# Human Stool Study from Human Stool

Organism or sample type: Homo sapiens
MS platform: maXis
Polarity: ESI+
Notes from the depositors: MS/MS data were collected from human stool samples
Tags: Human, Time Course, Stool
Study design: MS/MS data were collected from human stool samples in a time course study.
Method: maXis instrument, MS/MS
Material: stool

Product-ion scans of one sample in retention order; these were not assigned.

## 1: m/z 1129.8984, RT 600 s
MZ = { 359.2938, 360.2969, 341.2822, 323.2718, 342.2857, 195.1367, 361.3019, 263.1993, 249.1844, 177.1638, 149.1314, 169.1228, 163.1475, 209.1524, 223.1677, 191.1803, 135.1166, 245.2258, 231.2100, 205.1932, 121.1011, 235.1681 };
abundance = { 100.00, 25.61, 15.28, 6.93, 4.38, 4.30, 4.07, 3.96, 3.85, 3.77, 3.71, 3.69, 3.60, 3.47, 3.08, 2.53, 2.26, 2.17, 1.93, 1.81, 1.69, 1.64 };

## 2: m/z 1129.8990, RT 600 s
MZ = { 359.2939, 360.2971, 341.2833, 195.1371, 177.1643, 342.2874, 323.2726, 361.3002, 263.1986, 163.1495, 249.1826, 245.2249, 223.1690, 191.1794, 149.1332, 209.1516, 169.1222, 237.1843, 324.2765, 181.1228, 205.1937, 699.5687 };
abundance = { 100.00, 30.66, 17.36, 5.83, 5.26, 5.22, 5.21, 4.38, 4.35, 3.85, 3.74, 3.52, 3.46, 3.35, 2.96, 2.94, 2.89, 2.84, 2.72, 2.54, 2.54, 2.42 };

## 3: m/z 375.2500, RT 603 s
MZ = { 375.2502, 355.2241, 342.2819, 107.0896, 95.0897, 189.1762, 116.1376, 124.0724, 151.0238, 167.0775, 267.9866, 306.1120, 96.0878, 161.1303, 373.3435, 135.1493, 272.7684, 136.1007, 136.1193, 133.0707, 217.0524, 240.1534 };
abundance = { 100.00, 21.89, 21.67, 19.25, 17.07, 16.63, 15.54, 15.54, 15.10, 15.10, 15.10, 15.10, 14.44, 14.00, 14.00, 13.78, 13.78, 13.56, 13.56, 13.34, 13.34, 13.34 };

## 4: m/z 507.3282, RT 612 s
MZ = { 507.3292, 339.2848, 165.0904, 313.2727, 143.0837, 243.1182, 195.0361, 171.1877, 263.1248, 339.2182, 313.0157, 229.0928, 504.7401, 205.0551, 227.1924, 177.1608, 200.1492, 301.2246, 140.0661, 159.0772, 451.1875, 111.0849 };
abundance = { 100.00, 18.76, 12.15, 11.50, 9.66, 8.46, 8.03, 7.81, 7.81, 7.70, 7.59, 7.37, 7.37, 7.27, 7.27, 6.94, 6.84, 6.84, 6.73, 6.73, 6.73, 6.62 };

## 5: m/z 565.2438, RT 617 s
MZ = { 565.2465, 323.2608, 537.2488, 563.4394, 562.4038, 510.2500, 206.1241, 301.1471, 563.3876, 279.0685, 142.9445, 321.2032, 421.1966, 352.1269, 563.3320, 549.2598, 266.1774, 175.0244, 161.0086, 149.1305, 161.1297, 213.0853 };
abundance = { 100.00, 55.32, 44.90, 29.10, 28.22, 22.22, 21.56, 20.45, 20.45, 18.88, 17.33, 17.11, 17.11, 16.89, 16.00, 15.78, 15.33, 15.11, 14.89, 14.44, 14.44, 14.44 };

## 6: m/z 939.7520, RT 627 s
MZ = { 639.4880, 357.2311, 640.4901, 339.2196, 375.2416, 641.4931, 358.2341, 340.2235, 376.2432, 643.4778, 359.2364, 377.2468, 642.4938, 321.2089 };
abundance = { 100.00, 42.63, 37.82, 19.69, 16.86, 11.25, 8.70, 4.52, 3.72, 1.62, 1.28, 1.27, 1.22, 1.15 };

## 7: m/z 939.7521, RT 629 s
MZ = { 639.4873, 357.2313, 640.4890, 339.2197, 375.2418, 641.4929, 358.2348, 340.2238, 376.2445, 642.4956, 321.2096, 359.2339, 637.4648, 643.4779, 337.2070 };
abundance = { 100.00, 49.46, 44.04, 25.27, 17.88, 10.30, 8.04, 6.25, 3.84, 2.00, 1.88, 1.43, 1.27, 1.04, 1.03 };

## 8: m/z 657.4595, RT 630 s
MZ = { 355.1920, 337.1812, 336.1761, 339.1815, 359.2566, 356.1958, 357.1955, 338.1849, 271.0823, 299.1162, 340.1871, 199.0280, 655.4559, 354.1922, 373.1908, 185.0124, 335.1663, 170.9948, 215.0559, 341.1762, 213.0430, 189.0053 };
abundance = { 100.00, 95.41, 43.53, 35.23, 33.54, 32.67, 27.05, 26.00, 22.09, 21.81, 17.75, 15.53, 14.98, 14.55, 13.71, 13.26, 12.67, 11.69, 11.21, 10.93, 10.33, 10.28 };

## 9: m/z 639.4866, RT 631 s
MZ = { 357.2302, 339.2195, 375.2410, 639.4874, 321.2110, 337.2695, 323.2535, 358.2329, 340.2241, 343.2238, 339.2707, 376.2486, 373.2229, 341.2123, 322.2103, 335.2527, 147.1168, 338.2777, 264.2612, 339.1582, 323.2057, 637.4196 };
abundance = { 100.00, 81.40, 34.57, 30.44, 25.32, 24.22, 22.72, 18.54, 17.13, 14.17, 12.08, 10.04, 8.86, 8.45, 6.18, 6.09, 5.95, 5.91, 5.63, 5.04, 4.77, 4.77 };

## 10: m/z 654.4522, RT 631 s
MZ = { 355.1924, 337.1815, 336.1747, 351.2500, 338.1820, 356.1979, 339.1824, 354.1900, 299.1162, 271.0855, 371.1858, 335.1690, 357.1955, 352.2538, 266.0958, 323.2570, 373.1945, 252.0796, 215.0573, 189.0037, 334.1629, 289.0934 };
abundance = { 100.00, 91.65, 51.81, 33.67, 21.79, 19.52, 18.21, 16.76, 16.22, 13.44, 11.58, 11.39, 11.36, 11.26, 10.99, 10.99, 10.17, 10.08, 8.59, 8.32, 6.95, 6.79 };

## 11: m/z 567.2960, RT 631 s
MZ = { 567.2952, 537.2484, 538.2512, 508.2803, 552.2703, 539.2550, 509.2633, 323.2564, 565.3734, 247.2464, 565.2425, 510.2958, 480.2643, 549.2937, 495.2736, 495.2273, 494.2758, 435.2455, 565.4138, 121.1024, 510.4460, 533.2394 };
abundance = { 100.00, 16.65, 9.16, 4.44, 3.01, 2.64, 2.47, 1.88, 1.82, 1.61, 1.56, 1.40, 1.35, 1.21, 1.20, 1.11, 1.08, 1.05, 1.05, 1.01, 1.01, 1.01 };

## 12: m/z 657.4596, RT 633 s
MZ = { 355.1905, 337.1804, 336.1754, 339.1825, 357.1953, 271.0826, 359.2552, 356.1928, 338.1849, 185.0089, 299.1146, 199.0267, 341.1783, 354.1910, 189.0060, 373.1892, 655.4500, 375.1915, 301.1122, 170.9952, 215.0540, 340.1823 };
abundance = { 100.00, 94.58, 40.70, 30.03, 26.39, 24.48, 24.35, 24.22, 18.88, 15.56, 15.10, 14.87, 14.67, 13.72, 11.71, 10.66, 10.63, 9.61, 9.45, 9.33, 9.22, 8.73 };

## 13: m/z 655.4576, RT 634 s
MZ = { 355.1917, 337.1816, 336.1755, 356.1946, 339.1797, 299.1140, 354.1912, 338.1826, 357.1945, 353.1964, 359.2582, 371.1903, 373.1927, 185.0103, 189.0046, 252.0795, 351.2485, 271.0842, 655.4595, 199.0255, 375.2000, 215.0576 };
abundance = { 100.00, 91.50, 64.84, 27.93, 27.37, 25.59, 23.73, 17.37, 17.29, 14.93, 12.95, 12.65, 12.22, 11.95, 11.87, 11.73, 10.89, 9.10, 9.02, 8.51, 8.29, 8.10 };

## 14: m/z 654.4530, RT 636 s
MZ = { 355.1927, 337.1802, 336.1747, 351.2495, 356.1942, 354.1895, 299.1137, 339.1813, 357.1932, 338.1852, 335.1760, 252.0800, 271.0839, 215.0567, 352.2525, 266.0948, 203.0226, 199.0246, 327.2271, 189.0046, 373.1957, 185.0110 };
abundance = { 100.00, 84.81, 63.04, 29.32, 28.10, 26.00, 20.92, 16.85, 15.17, 14.55, 12.90, 12.21, 11.80, 10.05, 9.35, 9.25, 9.12, 8.48, 8.22, 7.70, 7.70, 7.65 };

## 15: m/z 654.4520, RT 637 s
MZ = { 355.1928, 337.1807, 336.1757, 354.1906, 339.1820, 356.1947, 338.1821, 357.1958, 351.2515, 299.1155, 271.0840, 353.1930, 185.0098, 252.0803, 335.1686, 371.1875, 195.0657, 372.2019, 269.0872, 373.1912, 256.0720, 352.2501 };
abundance = { 100.00, 81.45, 59.91, 31.08, 22.11, 20.31, 18.09, 17.77, 16.89, 14.50, 13.72, 13.40, 12.65, 11.20, 11.03, 10.76, 8.83, 8.73, 8.17, 7.90, 7.82, 7.63 };

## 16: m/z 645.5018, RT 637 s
MZ = { 345.2369, 343.2210, 346.2430, 323.2969, 347.2584, 323.2577, 175.1510, 107.0851, 361.2238, 287.2679, 265.2544, 344.2245, 135.1161, 350.2687, 367.1891, 324.2960, 399.1774, 363.2018, 149.1356, 349.1800, 288.2784, 348.2446 };
abundance = { 100.00, 26.73, 23.73, 7.68, 7.22, 7.06, 6.93, 6.40, 6.32, 5.90, 5.69, 5.69, 4.99, 4.79, 4.50, 4.46, 4.46, 4.33, 4.29, 4.29, 3.92, 3.84 };

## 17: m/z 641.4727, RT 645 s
MZ = { 343.2216, 344.2250, 299.2595, 345.2344, 321.2404, 281.2476, 253.2555, 300.2589, 141.1271, 341.2017, 135.1173, 323.2979, 147.1178, 245.2267, 133.1031, 263.2385, 322.2450, 282.2536, 205.1893, 361.2351, 207.1726, 346.2408 };
abundance = { 100.00, 18.92, 12.66, 9.01, 7.86, 6.01, 5.47, 5.47, 4.99, 4.12, 3.33, 3.33, 3.16, 2.89, 2.83, 2.77, 2.62, 2.56, 2.43, 2.31, 1.97, 1.91 };

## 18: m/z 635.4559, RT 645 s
MZ = { 355.2153, 337.2066, 373.2236, 321.2395, 635.4541, 338.2085, 322.2425, 356.2163, 374.2241, 299.2604, 339.1992, 327.2269, 281.2489, 253.2538, 335.2561, 633.4210, 337.1027, 203.2207, 337.0656, 141.1252, 175.1480, 172.1071 };
abundance = { 100.00, 60.64, 55.22, 39.75, 32.18, 15.87, 13.29, 12.72, 12.72, 12.20, 10.66, 10.34, 8.15, 8.09, 8.03, 7.90, 7.20, 6.29, 5.72, 5.27, 5.14, 5.08 };

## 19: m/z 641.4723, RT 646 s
MZ = { 343.2214, 344.2241, 299.2563, 321.2410, 345.2350, 141.1258, 341.2029, 346.2371, 281.2440, 323.2973, 135.1151, 300.2607, 133.1007, 163.1503, 253.2564, 323.2371, 189.1637, 149.1341, 263.2370, 109.1032, 254.2536, 235.2484 };
abundance = { 100.00, 22.20, 16.50, 12.16, 5.77, 5.34, 4.58, 4.54, 3.49, 3.29, 3.21, 3.15, 2.83, 2.55, 2.43, 2.37, 2.28, 2.24, 2.17, 2.09, 2.09, 1.99 };

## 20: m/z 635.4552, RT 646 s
MZ = { 355.2160, 373.2254, 337.2093, 321.2371, 635.4559, 356.2238, 338.2118, 339.1922, 374.2287, 335.1278, 299.2606, 339.2470, 123.1196, 633.4166, 322.2400, 375.2461, 205.1949, 328.2705, 359.2032, 335.2523, 335.2011, 336.2269 };
abundance = { 100.00, 78.76, 46.44, 46.09, 28.32, 24.17, 22.74, 15.34, 14.73, 13.57, 13.51, 10.32, 8.96, 8.83, 8.42, 8.15, 8.01, 7.06, 6.65, 6.25, 6.11, 5.98 };

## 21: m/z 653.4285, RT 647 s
MZ = { 371.1870, 373.1881, 215.0575, 271.0828, 353.1751, 355.1785, 375.1842, 372.1890, 653.4282, 352.1698, 370.1863, 273.0782, 374.1910, 299.1120, 391.2005, 350.1519, 354.1808, 185.0104, 289.0938, 651.4259, 284.0906, 217.0529 };
abundance = { 100.00, 68.70, 41.99, 39.72, 35.25, 33.03, 32.96, 31.45, 26.49, 20.74, 19.14, 19.03, 18.65, 17.97, 17.75, 16.47, 13.65, 13.33, 13.13, 13.10, 12.36, 11.51 };

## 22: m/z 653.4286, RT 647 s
MZ = { 371.1866, 373.1874, 355.1763, 353.1736, 375.1836, 271.0823, 651.4269, 215.0570, 273.0786, 372.1892, 374.1893, 370.1892, 391.1959, 653.4235, 352.1718, 299.1138, 354.1823, 217.0515, 289.0937, 357.1750, 351.1617, 212.0482 };
abundance = { 100.00, 75.00, 45.00, 43.16, 35.60, 25.76, 21.89, 19.81, 19.18, 18.55, 18.03, 17.71, 17.10, 17.02, 16.69, 15.09, 14.97, 14.27, 14.10, 13.16, 12.43, 11.96 };

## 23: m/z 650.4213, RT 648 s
MZ = { 371.1872, 353.1736, 373.1853, 372.1882, 355.1779, 370.1883, 352.1698, 215.0580, 350.1532, 271.0824, 369.1896, 299.1137, 321.2386, 391.2013, 650.4272, 351.1612, 282.0901, 334.1588, 648.4275, 354.1791, 647.4306, 289.0935 };
abundance = { 100.00, 39.36, 32.67, 26.17, 21.34, 21.03, 19.09, 16.14, 14.51, 12.46, 10.57, 9.84, 9.22, 9.11, 8.60, 8.42, 8.18, 8.14, 7.79, 7.35, 6.08, 6.06 };

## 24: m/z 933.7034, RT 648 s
MZ = { 635.4543, 636.4570, 355.2140, 637.4603, 373.2253, 337.2040, 356.2206, 338.2094, 638.4644, 374.2310, 343.2156, 357.2193, 639.4503, 636.5766 };
abundance = { 100.00, 39.94, 23.41, 12.48, 11.82, 11.61, 4.87, 3.78, 2.96, 2.78, 2.63, 1.85, 1.75, 1.09 };

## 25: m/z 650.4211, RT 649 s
MZ = { 371.1874, 353.1743, 373.1870, 352.1680, 370.1897, 271.0839, 372.1891, 355.1787, 334.1613, 215.0565, 350.1561, 332.1419, 354.1816, 351.1722, 391.1952, 350.2657, 369.1884, 650.4266, 254.0607, 647.4284, 299.1140, 185.0092 };
abundance = { 100.00, 48.95, 38.23, 26.86, 21.23, 21.13, 20.65, 20.32, 18.26, 17.40, 15.84, 12.85, 12.26, 12.11, 11.48, 11.36, 10.43, 9.99, 9.45, 9.39, 9.36, 9.18 };

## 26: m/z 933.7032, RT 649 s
MZ = { 635.4544, 636.4582, 355.2153, 637.4613, 373.2257, 337.2049, 356.2206, 338.2082, 638.4604, 639.4534, 374.2301, 636.2979, 343.2231, 357.2164, 375.2286, 637.2789, 358.2199 };
abundance = { 100.00, 47.14, 28.74, 13.24, 12.50, 11.29, 7.68, 4.28, 3.12, 2.36, 2.14, 1.55, 1.34, 1.27, 1.27, 1.22, 1.10 };

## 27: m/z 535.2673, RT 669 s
MZ = { 509.2878, 95.0871, 259.1739, 458.2151, 125.0597, 317.1440, 85.9981, 239.9288, 533.2896, 235.0704, 397.0291, 249.8071, 115.0372, 307.2001, 139.9986, 415.0942, 140.8914, 198.9816, 257.0152, 145.0913, 215.1532, 339.2184 };
abundance = { 100.00, 91.68, 90.78, 90.78, 75.00, 71.31, 70.37, 70.37, 70.37, 69.47, 65.74, 64.84, 63.89, 63.89, 63.00, 63.00, 62.05, 62.05, 59.26, 58.36, 58.36, 58.36 };

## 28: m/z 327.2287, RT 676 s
MZ = { 327.2293, 325.2128, 205.2006, 131.0061, 131.0812, 109.1100, 212.0941, 307.2647, 171.1125, 284.2895, 107.0929, 220.8675, 248.3141, 210.0551, 95.0844, 325.2522, 97.0705, 137.1310, 133.9690, 228.9367, 161.0515, 151.1511 };
abundance = { 100.00, 30.96, 13.70, 13.51, 13.13, 12.57, 12.57, 12.57, 12.19, 12.19, 12.01, 12.01, 12.01, 11.82, 11.63, 11.63, 11.44, 11.44, 11.25, 11.25, 11.07, 10.88 };

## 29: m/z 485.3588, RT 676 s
MZ = { 485.3606, 483.3903, 338.3420, 126.9855, 159.1209, 101.9941, 483.3380, 109.1017, 269.0424, 177.1689, 420.8433, 322.2907, 182.0464, 187.1207, 247.1659, 235.1712, 290.9879, 360.6602, 95.0897, 147.0421, 158.9596, 181.0956 };
abundance = { 100.00, 10.14, 9.42, 8.49, 8.49, 8.07, 7.87, 7.66, 7.56, 7.45, 7.24, 7.04, 6.93, 6.93, 6.93, 6.83, 6.83, 6.83, 6.73, 6.73, 6.73, 6.73 };

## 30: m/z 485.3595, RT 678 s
MZ = { 485.3580, 155.0131, 483.4146, 321.2709, 483.3753, 193.1062, 187.0428, 190.1373, 253.7150, 165.1001, 483.3010, 168.0349, 183.1719, 334.1125, 147.1123, 290.1205, 141.0685, 289.1970, 482.2964, 105.0703, 217.1230, 363.1673 };
abundance = { 100.00, 16.11, 11.98, 11.85, 11.32, 10.25, 9.99, 9.99, 9.85, 9.72, 9.32, 9.19, 9.06, 9.06, 8.65, 8.65, 8.52, 8.52, 8.52, 8.39, 8.39, 8.39 };
